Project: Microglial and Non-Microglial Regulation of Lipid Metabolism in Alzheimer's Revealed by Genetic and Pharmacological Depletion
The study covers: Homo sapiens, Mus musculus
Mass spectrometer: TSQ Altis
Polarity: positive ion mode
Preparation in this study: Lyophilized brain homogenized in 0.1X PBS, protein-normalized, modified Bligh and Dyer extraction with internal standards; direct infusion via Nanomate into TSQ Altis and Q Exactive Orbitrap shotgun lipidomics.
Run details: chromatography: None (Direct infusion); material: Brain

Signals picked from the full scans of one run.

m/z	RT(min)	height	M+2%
913.8	0.06	3.1e5	-
593.0	0.08	3.6e5	-
510.8	0.08	2.8e5	-
558.6	0.08	6.2e5	-
621.4	0.08	3.3e5	-
553.4	0.09	3.2e5	-
901.6	0.11	3.2e5	-
728.2	0.12	3.8e5	-
647.7	0.12	2.8e5	-
643.2	0.12	2.8e5	-
669.6	0.13	3.2e5	-
720.0	0.13	2.7e5	-
558.2	0.13	3.6e5	-
516.5	0.18	2.8e5	-
555.5	0.19	3.3e5	-
553.8	0.19	3.1e5	-
870.8	0.20	3.9e5	-
884.7	0.20	3.0e5	-
889.5	0.20	2.9e5	-
619.0	0.20	2.9e5	-
997.6	0.20	2.8e5	-
957.5	0.20	2.7e5	-
639.5	0.20	2.7e5	-
558.4	0.21	4.7e5	-
582.9	0.21	4.6e5	-
599.0	0.21	4.0e5	-
901.7	0.21	4.0e5	-
874.5	0.21	3.5e5	-
651.8	0.21	3.5e5	-
596.9	0.21	3.4e5	-
685.5	0.21	3.3e5	-
579.5	0.21	3.1e5	-
543.1	0.21	3.0e5	-
720.1	0.21	3.0e5	-
534.3	0.21	2.9e5	-
704.5	0.21	2.9e5	-
938.8	0.21	2.8e5	-
862.1	0.21	2.7e5	-
712.5	0.22	4.4e5	-
829.1	0.22	3.3e5	-
534.9	0.22	2.7e5	-
512.5	0.23	3.9e5	-
651.0	0.23	2.8e5	-
613.8	0.23	2.7e5	-
555.8	0.23	4.4e5	-
729.1	0.24	2.8e5	-
556.4	0.25	5.7e5	-
512.8	0.28	2.9e5	-
759.9	0.33	5.4e5	-
744.9	0.35	3.3e5	-
638.7	0.36	2.9e5	-
990.7	0.36	2.8e5	-
619.4	0.37	3.0e5	-
597.4	0.37	2.7e5	-
594.7	0.38	3.2e5	-
572.9	0.38	2.9e5	-
692.4	0.38	1.4e6	-
540.3	0.38	6.8e5	-
539.4	0.38	5.6e5	-
543.0	0.38	4.3e5	-
580.3	0.38	4.1e5	-
581.2	0.38	3.7e5	-
828.5	0.38	3.5e5	-
542.2	0.38	3.5e5	-
568.2	0.38	3.5e5	-
592.0	0.38	2.9e5	-
579.1	0.38	2.8e5	-
751.5	0.39	4.1e5	-
592.8	0.39	3.7e5	-
730.9	0.39	3.5e5	-
661.5	0.39	3.2e5	-
685.7	0.39	3.0e5	-
904.6	0.39	2.8e5	-
928.1	0.39	2.7e5	-
552.9	0.40	6.1e5	-
636.1	0.40	3.8e5	-
561.2	0.40	2.9e5	-
603.9	0.40	2.9e5	-
894.4	0.41	4.3e5	-
535.0	0.41	3.6e5	-
874.1	0.41	2.8e5	-
651.4	0.42	6.8e5	-
514.4	0.42	3.9e5	-
513.4	0.42	3.5e5	-
649.3	0.42	2.9e5	-
650.7	0.42	2.7e5	-
574.7	0.43	4.6e5	-
950.5	0.43	3.0e5	-
719.4	0.43	2.8e5	-
560.7	0.43	3.0e5	-
592.5	0.44	3.3e5	-
643.8	0.44	3.2e5	-
518.6	0.45	3.1e5	-
829.6	0.45	3.0e5	-
802.1	0.46	3.5e5	-
597.0	0.46	3.4e5	-
585.9	0.46	2.8e5	-
582.7	0.47	3.1e5	-
630.0	0.47	3.0e5	-
643.3	0.47	3.0e5	-
